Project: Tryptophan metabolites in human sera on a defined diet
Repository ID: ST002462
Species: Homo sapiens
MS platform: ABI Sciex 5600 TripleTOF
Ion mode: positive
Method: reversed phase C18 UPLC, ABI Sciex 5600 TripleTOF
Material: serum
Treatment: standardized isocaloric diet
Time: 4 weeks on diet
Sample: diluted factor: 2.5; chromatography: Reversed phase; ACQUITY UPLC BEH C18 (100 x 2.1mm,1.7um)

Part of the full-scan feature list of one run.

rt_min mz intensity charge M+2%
4.37 108.969 1.5e2 - -
4.37 303.922 1.5e2 - -
4.37 193.140 1.4e2 - -
4.37 137.999 1.4e2 - -
4.37 61.012 1.3e2 - -
4.37 367.345 1.3e2 - -
4.37 103.965 1.3e2 - -
4.37 115.096 1.3e2 - -
4.37 336.171 1.3e2 - -
4.37 70.996 9.9e1 - -
4.37 177.075 8.1e1 - -
4.37 136.125 8.0e1 - -
4.37 104.963 7.8e1 - -
4.37 245.882 7.8e1 - -
4.37 146.946 7.0e1 - -
4.37 131.941 6.1e1 - -
4.37 136.934 5.4e1 - -
4.37 186.003 4.7e1 - -
4.41 126.067 4.5e2 - -
4.41 107.058 2.2e2 - -
4.41 139.020 1.7e2 - -
4.41 201.030 1.3e2 - -
4.41 75.950 6.9e1 - -
4.41 143.095 6.8e1 - -
4.41 137.078 6.6e1 - -
4.41 70.070 3.8e1 - -
4.45 233.122 7.2e2 - -
4.45 236.194 3.1e2 - -
4.45 355.148 2.6e2 - -
4.45 216.145 2.5e2 - -
4.45 465.502 2.2e2 - -
4.45 125.997 2.0e2 - -
4.45 165.105 1.9e2 - -
4.45 258.916 1.8e2 - -
4.45 384.347 1.8e2 - -
4.45 199.130 1.5e2 - -
4.45 95.057 1.2e2 - -
4.45 122.091 1.1e2 - -
4.45 235.121 9.1e1 - -
4.45 104.079 7.8e1 - -
4.45 196.934 7.7e1 - -
4.45 355.114 7.2e1 - -
4.45 111.126 4.8e1 - -
4.49 137.109 4.0e2 - -
4.49 182.136 8.6e1 - -
4.49 245.915 6.8e1 - -
4.49 83.946 5.3e1 - -
4.49 56.015 4.4e1 - -
4.49 159.060 4.3e1 - -
4.49 57.938 3.7e1 - -
4.53 125.107 2.0e2 - -
4.53 150.107 9.9e1 - -
4.53 280.127 7.3e1 - -
4.53 158.169 5.3e1 - -
4.56 69.999 1.8e2 - -
4.56 151.127 7.3e1 - -
4.60 371.148 2.3e2 - -
4.60 119.097 1.8e2 - -
4.60 185.113 1.3e2 - -
4.60 132.975 1.2e2 - -
4.60 129.983 1.1e2 - -
4.60 184.117 9.2e1 - -
4.60 212.904 7.6e1 - -
4.64 125.071 1.5e2 - -
4.64 128.083 1.3e2 - -
4.64 131.130 6.8e1 - -
4.64 167.052 5.0e1 - -
4.64 163.128 4.7e1 - -
4.68 253.134 8.6e2 - -
4.68 177.110 7.2e2 - -
4.68 94.973 3.2e2 - -
4.68 122.107 3.0e2 - -
4.68 107.094 2.3e2 - -
4.68 132.114 2.0e2 - -
4.68 170.099 1.9e2 - -
4.68 163.093 1.9e2 - -
4.68 143.049 1.8e2 - -
4.68 193.105 1.7e2 - -
4.68 90.953 1.6e2 - -
4.68 144.080 1.5e2 - -
4.68 182.981 1.3e2 - -
4.68 100.941 1.3e2 - -
4.68 163.955 1.0e2 - -
4.68 102.021 9.9e1 - -
4.68 186.133 8.9e1 - -
4.68 115.950 8.8e1 - -
4.68 150.142 6.9e1 - -
4.72 145.944 7.4e2 - -
4.72 125.119 7.3e2 - -
4.72 113.973 6.3e2 - -
4.72 186.976 5.2e2 - -
4.72 116.118 2.3e2 - -
4.72 120.091 1.8e2 - -
4.72 90.514 1.5e2 - -
4.72 251.156 1.2e2 - -
4.72 185.945 1.2e2 - -
4.72 113.116 8.3e1 - -
4.72 261.161 7.9e1 - -
4.72 141.998 4.8e1 - -
4.72 232.148 4.3e1 - -
4.76 186.078 8.7e2 - -
4.76 120.056 6.2e2 - -
4.76 136.074 5.0e2 - -
4.76 100.965 4.9e2 - -
4.76 391.335 4.8e2 - -
4.76 205.109 4.8e2 - -
4.76 220.137 4.3e2 - -
4.76 114.981 4.2e2 - -
4.76 126.976 4.1e2 - -
4.76 223.154 3.6e2 - -
4.76 234.116 3.6e2 - -
4.76 145.969 3.6e2 - -
4.76 172.012 3.5e2 - -
4.76 209.100 3.5e2 - -
4.76 141.001 3.5e2 - -
4.76 172.116 3.2e2 - -
4.76 175.135 3.2e2 - -
4.76 313.180 3.1e2 - -
4.76 335.166 2.9e2 - -
4.76 270.312 2.5e2 - -
4.76 195.139 2.4e2 - -
4.76 177.965 2.4e2 - -
4.76 152.086 2.3e2 - -
4.76 371.361 2.3e2 - -
4.76 142.980 2.2e2 - -
4.76 140.000 2.2e2 - -
4.76 219.136 2.1e2 - -
4.76 110.970 2.0e2 - -
4.76 115.085 1.9e2 - -
4.76 111.972 1.9e2 - -
4.76 383.340 1.9e2 - -
4.76 172.996 1.7e2 - -
4.76 358.245 1.7e2 - -
4.76 124.051 1.7e2 - -
4.76 108.090 1.6e2 - -
4.76 107.959 1.6e2 - -
4.76 118.949 1.5e2 - -
4.76 170.137 1.5e2 - -
4.76 158.018 1.4e2 - -
4.76 217.884 1.4e2 - -
4.76 139.975 1.3e2 - -
4.76 271.294 1.3e2 - -
4.76 218.892 1.2e2 - -
4.76 206.109 1.1e2 - -
4.76 111.090 1.1e2 - -
4.76 154.100 9.8e1 - -
4.76 381.324 8.8e1 - -
4.76 199.191 8.8e1 - -
4.76 121.112 8.7e1 - -
4.76 91.512 8.6e1 - -
4.76 148.952 8.3e1 - -
4.76 143.948 7.7e1 - -
4.79 234.010 4.5e2 - -
4.79 203.073 4.3e2 - -
4.79 85.034 3.2e2 - -
4.79 158.133 2.6e2 - -
4.83 88.046 4.7e2 - -
4.83 218.952 1.7e2 - -
4.83 145.118 1.2e2 - -
4.91 267.155 2.9e2 - -
4.91 144.997 1.0e2 - -
4.91 245.911 8.4e1 - -
4.91 131.942 4.0e1 - -
4.95 129.078 3.6e2 - -
4.95 91.061 2.4e2 - -
4.95 84.051 2.0e2 - -
4.95 114.064 6.7e1 - -
4.95 212.907 6.7e1 - -
4.95 181.951 6.5e1 - -
4.95 151.125 5.5e1 - -
4.95 179.091 5.2e1 - -
4.99 123.091 8.8e2 - -
4.99 151.090 8.7e2 - -
4.99 137.074 2.3e2 - -
4.99 126.972 2.0e2 - -
4.99 179.126 1.6e2 - -
4.99 241.912 9.9e1 - -
4.99 351.344 9.4e1 - -
4.99 230.125 7.9e1 - -
4.99 339.308 7.7e1 - -
4.99 99.956 7.2e1 - -
4.99 153.070 6.0e1 - -
4.99 109.075 5.9e1 - -
4.99 133.040 5.6e1 - -
4.99 184.904 5.5e1 - -
4.99 74.943 5.1e1 - -
5.02 126.982 2.3e2 - -
5.02 139.088 1.9e2 - -
5.02 133.113 4.3e1 - -
5.06 262.888 1.5e2 - -
5.06 101.948 1.4e2 - -
5.06 223.121 1.3e2 - -
5.06 239.266 1.1e2 - -
5.06 197.934 9.3e1 - -
5.10 129.066 5.1e2 - -
5.10 111.053 4.8e2 - -
5.10 101.068 3.7e2 - -
5.10 148.053 2.6e2 - -
5.10 83.056 2.3e2 - -
5.10 211.119 1.5e2 - -
5.10 125.106 9.0e1 - -
5.10 98.068 5.7e1 - -
5.10 163.128 4.7e1 - -
5.14 114.101 7.4e2 - -
5.14 166.102 5.0e2 - -
5.14 300.227 4.5e2 - -
5.14 115.100 1.1e2 - -
5.14 146.947 6.1e1 - -
5.18 167.103 7.1e2 - -
5.18 215.149 6.0e2 1 -
5.18 126.976 3.4e2 - -
5.18 197.107 2.9e2 - -
5.18 84.003 1.7e2 - -
5.18 138.993 8.7e1 - -
5.18 79.005 6.1e1 - -
5.18 132.014 5.5e1 - -
5.18 68.998 5.0e1 - -
5.18 210.949 5.0e1 - -
5.22 110.971 1.8e2 - -
5.22 200.095 1.4e2 - -
5.22 196.934 1.2e2 - -
5.22 102.064 9.1e1 - -
5.22 392.339 7.8e1 - -
5.22 162.072 6.0e1 - -
5.22 221.176 5.9e1 - -
5.25 190.070 6.0e2 - -
5.25 225.139 2.3e2 - -
5.25 213.134 2.0e2 - -
5.25 221.140 8.1e1 - -
5.29 72.085 1.5e2 - -
5.29 96.053 1.5e2 - -
5.29 158.098 1.5e2 - -
5.33 128.963 6.6e2 - -
5.33 128.082 1.8e2 - -
5.33 207.124 1.2e2 - -
5.33 56.052 8.9e1 - -
5.33 125.978 8.6e1 - -
5.33 229.135 7.0e1 - -
5.37 312.276 4.0e2 - -
5.37 171.015 1.8e2 - -
5.37 161.029 1.6e2 - -
5.37 355.154 1.6e2 - -
5.37 230.130 1.4e2 - -
5.37 185.100 1.2e2 - -
5.37 383.345 1.0e2 - -
5.37 246.891 7.5e1 - -
5.37 109.075 7.4e1 - -
5.37 107.058 7.0e1 - -
5.41 105.079 6.8e2 - -
5.41 243.151 6.4e2 - -
5.41 160.113 5.6e2 - -
5.41 132.114 5.5e2 - -
5.41 81.076 5.2e2 - -
5.41 267.212 4.8e2 - -
5.41 283.149 4.0e2 - -
5.41 86.103 3.9e2 - -
5.41 145.064 3.7e2 - -
5.41 372.146 1.7e2 - -
5.41 167.087 1.4e2 - -
5.41 172.995 1.3e2 - -
5.41 225.283 1.1e2 - -
5.41 137.075 1.0e2 - -
5.41 355.115 8.5e1 - -
5.41 131.130 6.3e1 - -
5.41 154.983 6.0e1 - -
5.45 175.092 6.7e2 - -
5.45 145.968 2.3e2 - -
5.45 327.117 2.2e2 - -
5.45 234.119 2.0e2 - -
5.45 181.105 2.0e2 - -
5.45 358.244 1.8e2 - -
5.45 116.984 1.6e2 - -
5.45 160.976 1.5e2 - -
5.45 314.084 1.3e2 - -
5.45 303.919 1.3e2 - -
5.45 465.509 1.2e2 - -
5.45 186.006 1.2e2 - -
5.45 184.905 1.2e2 - -
5.45 174.072 1.1e2 - -
5.45 132.016 8.4e1 - -
5.45 118.133 7.9e1 - -
5.52 128.118 1.9e2 - -
5.52 172.009 9.6e1 - -
5.52 300.184 6.3e1 - -
5.52 115.086 6.3e1 - -
5.52 151.128 5.4e1 - -
5.56 123.091 7.1e2 - -
5.56 151.090 4.8e2 - -
5.56 209.139 2.4e2 - -
5.56 172.114 7.3e1 - -
5.60 271.148 6.1e2 - -
5.60 188.148 5.7e2 - -
5.60 135.093 5.5e2 - -
5.60 125.107 5.4e2 - -
5.60 107.095 2.4e2 - -
5.60 97.109 1.2e2 - -
5.60 193.142 1.1e2 - -
5.64 149.075 7.3e1 - -
5.71 169.104 6.1e2 - -
5.71 123.092 3.2e2 - -
5.75 253.133 2.4e2 - -
5.75 275.921 1.4e2 - -
5.75 135.939 8.3e1 - -
5.75 153.070 8.1e1 - -
5.79 86.103 1.8e2 - -
5.79 156.117 1.2e2 - -
5.79 188.079 8.9e1 - -
5.79 132.975 5.8e1 - -
5.79 133.039 4.8e1 - -
5.83 243.912 1.9e2 - -
5.83 103.965 1.7e2 - -
5.83 191.955 1.6e2 - -
5.83 135.957 1.5e2 - -
5.83 279.128 1.5e2 - -
5.83 141.081 1.4e2 - -
5.83 212.906 1.2e2 - -
5.83 100.942 1.2e2 - -
5.83 225.985 1.1e2 - -
5.83 85.001 1.0e2 - -
5.83 121.112 1.0e2 - -
5.83 113.070 8.8e1 - -
5.83 196.932 7.7e1 - -
5.83 75.951 7.6e1 - -
5.83 144.997 6.6e1 - -
5.83 132.076 6.0e1 - -
5.83 75.049 4.8e1 - -
5.83 207.197 4.0e1 - -
5.87 151.090 7.4e2 - -
5.87 259.181 3.8e2 1 -
5.87 181.104 3.4e2 - -
5.87 123.092 3.3e2 - -
5.87 223.119 2.4e2 - -
5.87 95.093 2.3e2 - -
5.87 167.098 1.8e2 - -
5.87 237.195 1.7e2 - -
5.87 303.919 1.1e2 - -
5.87 157.111 9.2e1 - -
5.87 143.048 7.8e1 - -
5.87 191.088 6.1e1 - -
5.87 129.981 5.9e1 - -
5.87 181.952 5.8e1 - -
5.87 137.978 4.7e1 - -
5.87 109.037 4.5e1 - -
5.91 149.038 7.3e2 - -
5.91 183.122 6.0e2 - -
5.91 126.972 4.0e2 - -
5.91 356.306 3.5e2 - -
5.91 190.953 3.5e2 - -
5.91 335.165 3.4e2 1 -
5.91 391.330 3.0e2 1 -
5.91 227.153 2.2e2 - -
5.91 328.271 1.5e2 - -
5.91 279.191 1.5e2 - -
5.91 270.310 1.5e2 - -
5.91 184.904 1.4e2 - -
5.91 235.122 1.4e2 - -
5.91 261.157 1.3e2 - -
5.91 367.343 1.3e2 - -
5.91 167.125 1.3e2 - -
5.91 171.166 1.1e2 - -
5.91 258.918 1.1e2 - -
5.91 218.131 9.6e1 - -
5.91 247.918 9.6e1 - -
5.91 160.980 9.0e1 - -
5.91 197.106 8.9e1 - -
5.91 112.086 8.8e1 - -
5.91 137.075 8.7e1 - -
5.91 84.952 8.5e1 - -
5.91 175.134 8.1e1 - -
5.91 290.894 7.8e1 - -
5.91 102.961 7.7e1 - -
5.91 223.931 7.7e1 - -
5.91 179.095 7.4e1 - -
5.91 253.209 7.3e1 - -
5.94 146.073 1.5e2 - -
5.94 267.151 1.3e2 - -
5.94 115.950 8.3e1 - -
5.98 148.090 8.0e2 - -
5.98 166.103 5.7e2 - -
5.98 295.149 1.7e2 - -
5.98 179.123 1.6e2 - -
5.98 132.078 1.0e2 - -
5.98 163.957 9.4e1 - -
5.98 191.126 9.1e1 - -
5.98 355.116 7.3e1 - -
5.98 132.015 6.7e1 - -
6.02 157.101 4.6e2 - -
6.02 391.333 3.6e2 - -
6.02 289.186 3.4e2 - -
6.02 111.090 2.5e2 - -
6.02 61.011 1.7e2 - -
6.02 371.358 1.4e2 - -
6.02 280.129 9.2e1 - -
6.02 210.135 7.0e1 - -
6.06 236.195 8.6e2 - -
6.06 489.293 8.2e2 - -
6.06 118.097 5.6e2 - -
6.06 353.360 4.4e2 - -
6.06 212.150 4.4e2 - -
6.06 159.980 4.4e2 - -
